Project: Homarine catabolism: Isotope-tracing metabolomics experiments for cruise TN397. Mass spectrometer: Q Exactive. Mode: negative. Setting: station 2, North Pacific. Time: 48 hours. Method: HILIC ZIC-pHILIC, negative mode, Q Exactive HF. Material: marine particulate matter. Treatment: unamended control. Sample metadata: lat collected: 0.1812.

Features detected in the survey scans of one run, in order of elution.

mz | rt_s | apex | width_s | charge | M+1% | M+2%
163.0616 | 1299 | 4.1e5 | 6 | - | - | -
107.0239 | 1299 | 4.1e5 | 6 | - | - | -
65.9973 | 1299 | 3.0e5 | 5 | - | - | -
150.0663 | 1299 | 2.4e5 | 19 | - | - | -
69.0082 | 1299 | 2.3e5 | 7 | - | - | -
140.0455 | 1299 | 1.7e5 | 5 | - | - | -
152.0456 | 1299 | 1.5e5 | 7 | - | - | -
189.0775 | 1299 | 1.4e5 | 7 | - | - | -
76.0028 | 1299 | 1.4e5 | 6 | - | - | -
137.0458 | 1299 | 8.6e4 | 25 | - | - | -
151.0615 | 1299 | 8.3e4 | 10 | - | - | -
117.0197 | 1299 | 8.2e4 | 6 | - | - | -
85.0395 | 1299 | 8.0e4 | 9 | - | - | -
115.0138 | 1299 | 7.9e4 | 8 | - | - | -
216.0888 | 1299 | 7.7e4 | 18 | - | - | -
198.0780 | 1299 | 7.5e4 | 7 | - | - | -
157.0112 | 1299 | 7.4e4 | 12 | - | - | -
94.0395 | 1299 | 7.0e4 | 6 | - | - | -
141.0295 | 1299 | 6.8e4 | 18 | - | - | -
172.0507 | 1299 | 5.6e4 | 7 | - | - | -
200.0573 | 1299 | 5.1e4 | 11 | - | - | -
94.0397 | 1301 | 5.7e4 | 13 | - | - | -
214.0807 | 1304 | 7.4e4 | 13 | - | - | -
93.0446 | 1304 | 5.0e4 | 19 | - | - | -
205.1594 | 1306 | 5.0e4 | 18 | - | - | -
222.9295 | 1307 | 6.3e4 | 13 | - | - | -
137.9396 | 1309 | 1.1e5 | 73 | - | - | -
161.0824 | 1309 | 9.0e4 | 28 | - | - | -
61.0271 | 1309 | 8.2e4 | 31 | - | - | -
165.0773 | 1309 | 8.0e4 | 22 | - | - | -
228.0887 | 1309 | 5.5e4 | 20 | - | - | -
283.2643 | 1309 | 5.2e4 | 12 | - | - | -
143.0354 | 1309 | 5.0e4 | 20 | - | - | -
187.0619 | 1312 | 1.3e5 | 12 | - | - | -
201.0777 | 1312 | 7.4e4 | 14 | - | - | -
214.0799 | 1312 | 7.0e4 | 7 | - | - | -
149.0347 | 1312 | 5.4e4 | 7 | - | - | -
121.0396 | 1313 | 2.4e5 | 11 | - | - | -
205.0726 | 1313 | 6.3e4 | 11 | - | - | -
142.0401 | 1313 | 5.4e4 | 33 | - | - | -
118.0399 | 1314 | 3.2e5 | 11 | - | - | -
174.0778 | 1314 | 6.2e4 | 18 | - | - | -
97.0031 | 1314 | 5.2e4 | 27 | - | - | -
61.0174 | 1314 | 5.7e5 | 4 | - | - | -
117.0197 | 1314 | 8.7e4 | 6 | - | - | -
135.0190 | 1314 | 6.7e4 | 6 | - | - | -
149.0540 | 1314 | 5.5e4 | 42 | - | - | -
176.0457 | 1314 | 5.3e4 | 24 | - | - | -
108.0444 | 1314 | 5.3e4 | 13 | - | - | -
61.0014 | 1316 | 2.4e5 | 7 | - | - | -
150.0663 | 1316 | 2.4e5 | 3 | - | - | -
61.0087 | 1322 | 1.8e5 | 10 | - | - | -
61.0269 | 1322 | 1.2e5 | 21 | - | - | -
214.0805 | 1322 | 8.6e4 | 34 | - | - | -
174.9403 | 1322 | 5.1e4 | 8 | - | - | -
122.0348 | 1325 | 5.9e5 | 6 | - | - | -
148.0507 | 1325 | 5.0e5 | 8 | - | - | -
105.0446 | 1325 | 4.4e5 | 9 | - | - | -
107.0239 | 1325 | 4.2e5 | 5 | - | - | -
66.0085 | 1325 | 4.1e5 | 7 | - | - | -
131.0353 | 1325 | 4.1e5 | 6 | - | - | -
163.0617 | 1325 | 3.8e5 | 7 | 1 | 12 | -
121.0508 | 1325 | 3.6e5 | 8 | - | - | -
90.0086 | 1325 | 3.2e5 | 7 | - | - | -
93.0082 | 1325 | 3.0e5 | 8 | - | - | -
159.0667 | 1325 | 3.0e5 | 5 | - | - | -
130.0400 | 1325 | 2.9e5 | 8 | - | - | -
118.0399 | 1325 | 2.8e5 | 7 | - | - | -
125.0345 | 1325 | 2.5e5 | 8 | - | - | -
162.0664 | 1325 | 2.3e5 | 5 | - | - | -
157.0511 | 1325 | 2.2e5 | 9 | - | - | -
111.0189 | 1325 | 2.2e5 | 10 | - | - | -
175.0618 | 1325 | 2.1e5 | 6 | - | - | -
149.0459 | 1325 | 2.0e5 | 5 | - | - | -
116.0243 | 1325 | 1.6e5 | 6 | - | - | -
119.0240 | 1325 | 1.5e5 | 7 | - | - | -
73.0157 | 1325 | 1.4e5 | 9 | - | - | -
189.0775 | 1325 | 1.4e5 | 6 | - | - | -
160.0507 | 1325 | 1.4e5 | 6 | - | - | -
172.0621 | 1325 | 1.3e5 | 7 | - | - | -
166.0614 | 1325 | 1.2e5 | 11 | - | - | -
202.0728 | 1325 | 1.1e5 | 8 | - | - | -
161.0460 | 1325 | 1.1e5 | 8 | - | - | -
150.0300 | 1325 | 1.0e5 | 6 | - | - | -
198.0780 | 1325 | 9.1e4 | 6 | - | - | -
158.0463 | 1325 | 7.1e4 | 5 | - | - | -
188.0573 | 1325 | 7.1e4 | 8 | - | - | -
115.0290 | 1325 | 6.6e4 | 6 | - | - | -
184.0622 | 1325 | 6.3e4 | 4 | - | - | -
174.0779 | 1325 | 5.8e4 | 7 | - | - | -
85.0031 | 1325 | 5.0e4 | 7 | - | - | -
95.0239 | 1326 | 5.1e5 | 8 | - | - | -
134.0349 | 1326 | 4.9e5 | 7 | - | - | -
82.0398 | 1326 | 4.9e5 | 18 | - | - | -
110.0348 | 1326 | 4.2e5 | 8 | - | - | -
108.0191 | 1326 | 3.5e5 | 7 | - | - | -
150.0663 | 1326 | 3.2e5 | 8 | - | - | -
133.0509 | 1326 | 3.1e5 | 6 | - | - | -
121.0396 | 1326 | 2.8e5 | 8 | - | - | -
147.0666 | 1326 | 2.2e5 | 7 | - | - | -
69.0082 | 1326 | 2.0e5 | 13 | - | - | -
152.0456 | 1326 | 1.6e5 | 9 | - | - | -
140.0455 | 1326 | 1.5e5 | 5 | - | - | -
146.0350 | 1326 | 1.4e5 | 10 | - | - | -
164.0457 | 1326 | 1.4e5 | 6 | - | - | -
139.0503 | 1326 | 1.4e5 | 9 | - | - | -
135.0553 | 1326 | 1.4e5 | 8 | - | - | -
98.0348 | 1326 | 1.4e5 | 12 | - | - | -
173.0825 | 1326 | 1.1e5 | 5 | - | - | -
216.0887 | 1326 | 8.7e4 | 6 | - | - | -
117.0197 | 1326 | 8.5e4 | 6 | - | - | -
191.0568 | 1326 | 8.2e4 | 7 | - | - | -
193.0726 | 1326 | 8.2e4 | 8 | - | - | -
126.0298 | 1326 | 7.7e4 | 17 | - | - | -
135.0189 | 1326 | 7.4e4 | 8 | - | - | -
96.0191 | 1326 | 6.8e4 | 7 | - | - | -
160.0619 | 1326 | 6.6e4 | 7 | - | - | -
174.0665 | 1326 | 6.2e4 | 9 | - | - | -
201.0776 | 1326 | 5.8e4 | 9 | - | - | -
135.0666 | 1326 | 5.6e4 | 9 | - | - | -
162.0778 | 1326 | 5.6e4 | 4 | - | - | -
165.0406 | 1326 | 5.4e4 | 8 | - | - | -
97.0032 | 1326 | 5.1e4 | 7 | - | - | -
213.0736 | 1331 | 1.1e5 | 15 | - | - | -
61.0087 | 1332 | 1.4e5 | 15 | - | - | -
61.0014 | 1335 | 2.7e5 | 9 | - | - | -
122.0348 | 1336 | 3.8e5 | 4 | - | - | -
157.0511 | 1336 | 2.0e5 | 5 | - | - | -
171.0668 | 1336 | 1.6e5 | 5 | - | - | -
216.0888 | 1336 | 5.5e4 | 4 | - | - | -
151.0616 | 1336 | 5.0e4 | 9 | - | - | -
132.0557 | 1337 | 5.1e5 | 6 | - | - | -
76.9868 | 1337 | 4.4e5 | 7 | - | - | -
145.0510 | 1337 | 4.4e5 | 5 | - | - | -
118.0399 | 1337 | 2.3e5 | 6 | - | - | -
175.0619 | 1337 | 1.6e5 | 5 | - | - | -
119.0240 | 1337 | 1.2e5 | 5 | - | - | -
61.0364 | 1337 | 7.5e4 | 36 | - | - | -
164.9386 | 1337 | 5.5e4 | 14 | - | - | -
61.0270 | 1345 | 8.6e4 | 7 | - | - | -
61.0043 | 1345 | 7.8e4 | 15 | - | - | -
76.9868 | 1348 | 3.7e5 | 6 | - | - | -
61.0268 | 1349 | 7.2e4 | 11 | - | - | -
61.0368 | 1350 | 8.9e4 | 24 | - | - | -
214.0806 | 1351 | 7.3e4 | 12 | - | - | -
80.9640 | 1352 | 6.5e5 | 10 | - | - | -
82.9598 | 1352 | 5.5e4 | 20 | - | - | -
134.0349 | 1353 | 4.8e5 | 8 | - | - | -
90.0086 | 1353 | 4.4e5 | 12 | - | - | -
118.0399 | 1353 | 3.5e5 | 12 | - | - | -
133.0509 | 1353 | 3.2e5 | 12 | - | - | -
157.0511 | 1353 | 2.7e5 | 12 | - | - | -
133.0590 | 1353 | 8.8e4 | 9 | - | - | -
216.0888 | 1353 | 8.3e4 | 14 | - | - | -
137.0458 | 1353 | 7.6e4 | 14 | - | - | -
193.0726 | 1353 | 6.5e4 | 12 | - | - | -
119.0604 | 1353 | 5.8e4 | 24 | - | - | -
159.0301 | 1353 | 5.7e4 | 12 | - | - | -
149.0346 | 1353 | 5.6e4 | 13 | - | - | -
161.0824 | 1353 | 5.5e4 | 21 | - | - | -
158.0351 | 1353 | 5.3e4 | 34 | - | - | -
143.0354 | 1353 | 5.1e4 | 10 | - | - | -
61.0042 | 1354 | 6.5e4 | 25 | - | - | -
122.0348 | 1355 | 6.4e5 | 11 | - | - | -
171.0668 | 1355 | 2.1e5 | 12 | - | - | -
116.0243 | 1355 | 2.1e5 | 10 | - | - | -
119.0240 | 1355 | 1.9e5 | 11 | - | - | -
149.0460 | 1355 | 1.8e5 | 7 | - | - | -
89.0133 | 1355 | 1.6e5 | 14 | - | - | -
161.0461 | 1355 | 1.5e5 | 13 | - | - | -
135.0553 | 1355 | 1.4e5 | 11 | - | - | -
186.0778 | 1355 | 1.3e5 | 14 | - | - | -
177.0775 | 1355 | 1.2e5 | 12 | - | - | -
135.0301 | 1355 | 1.2e5 | 9 | - | - | -
173.0461 | 1355 | 1.1e5 | 9 | - | - | -
146.0714 | 1355 | 1.1e5 | 8 | - | - | -
164.0457 | 1355 | 1.1e5 | 10 | - | - | -
150.0299 | 1355 | 1.1e5 | 14 | - | - | -
120.0192 | 1355 | 1.0e5 | 22 | - | - | -
202.0729 | 1355 | 9.9e4 | 18 | - | - | -
108.0556 | 1355 | 8.3e4 | 21 | - | - | -
174.0665 | 1355 | 8.2e4 | 12 | - | - | -
190.0728 | 1355 | 7.7e4 | 9 | - | - | -
201.0778 | 1355 | 7.7e4 | 10 | - | - | -
147.0303 | 1355 | 7.2e4 | 18 | - | - | -
188.0572 | 1355 | 7.2e4 | 17 | - | - | -
156.0558 | 1355 | 6.7e4 | 15 | - | - | -
115.0291 | 1355 | 6.3e4 | 10 | - | - | -
205.0727 | 1355 | 6.0e4 | 17 | - | - | -
184.0622 | 1355 | 6.0e4 | 16 | - | - | -
158.0463 | 1355 | 5.6e4 | 12 | - | - | -
191.0931 | 1355 | 5.0e4 | 9 | - | - | -
94.0399 | 1355 | 5.0e4 | 19 | - | - | -
145.0510 | 1355 | 5.7e5 | 12 | 1 | 9 | -
136.0506 | 1355 | 5.3e5 | 19 | 1 | 8 | -
120.0556 | 1355 | 5.1e5 | 16 | - | - | -
131.0353 | 1355 | 4.6e5 | 12 | - | - | -
105.0447 | 1355 | 4.6e5 | 32 | - | - | -
163.0617 | 1355 | 4.0e5 | 19 | - | - | -
66.0085 | 1355 | 3.6e5 | 5 | - | - | -
